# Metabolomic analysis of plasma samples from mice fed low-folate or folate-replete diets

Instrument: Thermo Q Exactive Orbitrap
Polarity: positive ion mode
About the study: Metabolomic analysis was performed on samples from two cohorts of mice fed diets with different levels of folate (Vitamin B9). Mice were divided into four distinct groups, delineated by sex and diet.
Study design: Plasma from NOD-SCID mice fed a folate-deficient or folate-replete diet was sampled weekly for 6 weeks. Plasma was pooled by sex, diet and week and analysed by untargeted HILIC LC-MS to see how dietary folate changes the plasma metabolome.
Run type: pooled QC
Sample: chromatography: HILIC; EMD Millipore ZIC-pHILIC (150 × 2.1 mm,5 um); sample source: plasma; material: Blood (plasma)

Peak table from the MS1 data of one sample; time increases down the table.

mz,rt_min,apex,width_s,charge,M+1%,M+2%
177.127,1.94,1.3e5,11,-,-,-
124.083,1.94,1.3e5,28,-,-,-
169.122,1.94,1.3e5,21,-,-,-
110.071,1.94,1.2e5,35,-,-,-
424.342,1.94,1.2e5,10,-,-,-
200.165,1.94,1.1e5,21,-,-,-
251.000,1.94,9.6e4,6,-,-,-
254.211,1.96,2.9e5,8,-,-,-
564.358,1.96,1.5e5,12,-,-,-
272.222,1.96,1.5e5,11,-,-,-
238.110,1.96,1.5e5,9,-,-,-
400.342,1.96,1.5e5,19,-,-,-
434.334,1.96,1.4e5,219,-,-,-
336.193,1.96,1.3e5,18,-,-,-
502.332,1.96,1.2e5,15,-,-,-
496.042,1.96,1.2e5,11,-,-,-
211.096,1.96,1.0e5,13,-,-,-
169.134,1.96,8.7e4,9,-,-,-
125.096,1.96,8.7e4,22,-,-,-
161.096,1.96,7.6e4,11,-,-,-
454.293,1.98,2.9e5,20,1,36,-
235.090,1.98,2.4e5,12,-,-,-
876.798,1.98,2.2e5,21,1,61,-
211.169,1.98,1.6e5,35,-,-,-
480.344,1.98,1.4e5,19,-,-,-
207.138,1.98,1.4e5,9,-,-,-
226.144,1.98,1.2e5,9,-,-,-
147.117,1.98,9.9e4,9,-,-,-
326.232,1.98,8.6e4,11,-,-,-
468.308,2.00,2.9e5,16,-,-,-
598.317,2.00,2.5e5,20,-,-,-
216.196,2.00,1.9e5,19,-,-,-
186.149,2.00,1.6e5,14,-,-,-
221.153,2.00,1.3e5,34,-,-,-
600.332,2.00,1.3e5,13,-,-,-
175.090,2.00,1.2e5,15,-,-,-
195.138,2.00,1.2e5,31,-,-,-
220.133,2.00,1.1e5,13,-,-,-
239.097,2.02,1.6e5,13,-,-,-
240.196,2.02,1.4e5,9,-,-,-
223.096,2.02,1.2e5,8,-,-,-
165.091,2.02,1.2e5,14,-,-,-
87.623,2.02,8.1e4,7,-,-,-
139.075,2.02,8.0e4,9,-,-,-
283.190,2.02,7.9e4,7,-,-,-
220.089,2.04,2.4e5,14,-,-,-
166.042,2.04,1.7e5,13,-,-,-
238.198,2.04,1.0e5,7,-,-,-
512.335,2.05,2.1e5,20,-,-,-
371.227,2.05,1.9e5,12,-,-,-
206.073,2.05,1.5e5,15,-,-,-
123.080,2.05,1.4e5,35,-,-,-
163.031,2.05,1.4e5,19,-,-,-
179.127,2.05,1.4e5,33,-,-,-
575.319,2.05,1.0e5,18,-,-,-
121.101,2.05,8.5e4,29,-,-,-
343.295,2.07,2.4e5,13,-,-,-
347.222,2.07,2.1e5,14,-,-,-
166.144,2.07,1.4e5,19,-,-,-
128.082,2.07,1.0e5,11,-,-,-
165.102,2.07,9.6e4,58,-,-,-
82.065,2.07,7.3e4,8,-,-,-
266.173,2.09,2.9e5,7,-,-,-
208.170,2.09,2.8e5,7,-,-,-
193.143,2.09,2.2e5,11,-,-,-
222.068,2.09,2.1e5,18,-,-,-
181.159,2.09,1.8e5,8,-,-,-
328.248,2.09,1.4e5,23,-,-,-
245.175,2.09,8.2e4,5,-,-,-
212.106,2.11,2.9e5,12,-,-,-
107.070,2.11,2.8e5,9,-,-,-
163.148,2.11,2.7e5,7,-,-,-
158.118,2.11,2.6e5,13,-,-,-
237.106,2.11,1.5e5,8,-,-,-
87.175,2.11,1.3e5,10,-,-,-
506.361,2.11,1.3e5,12,-,-,-
801.682,2.11,9.3e4,13,-,-,-
211.144,2.13,3.1e5,11,-,-,-
584.262,2.13,3.0e5,12,-,-,-
91.075,2.13,2.8e5,10,-,-,-
312.218,2.13,2.7e5,6,-,-,-
209.154,2.13,1.3e5,11,-,-,-
593.333,2.13,1.2e5,7,-,-,-
211.133,2.13,9.4e4,6,-,-,-
167.107,2.15,2.0e5,12,-,-,-
533.326,2.15,1.8e5,7,-,-,-
251.085,2.15,1.2e5,12,-,-,-
198.112,2.15,1.2e5,69,-,-,-
420.332,2.15,1.2e5,38,-,-,-
180.066,2.15,1.2e5,18,-,-,-
95.085,2.15,1.0e5,12,-,-,-
213.160,2.15,1.0e5,84,-,-,-
338.161,2.15,9.1e4,12,-,-,-
245.186,2.15,8.7e4,8,-,-,-
81.070,2.15,7.8e4,11,-,-,-
211.181,2.15,7.0e4,25,-,-,-
248.128,2.17,2.4e5,5,-,-,-
314.232,2.17,2.0e5,6,-,-,-
380.255,2.17,1.3e5,6,-,-,-
179.107,2.17,8.8e4,14,-,-,-
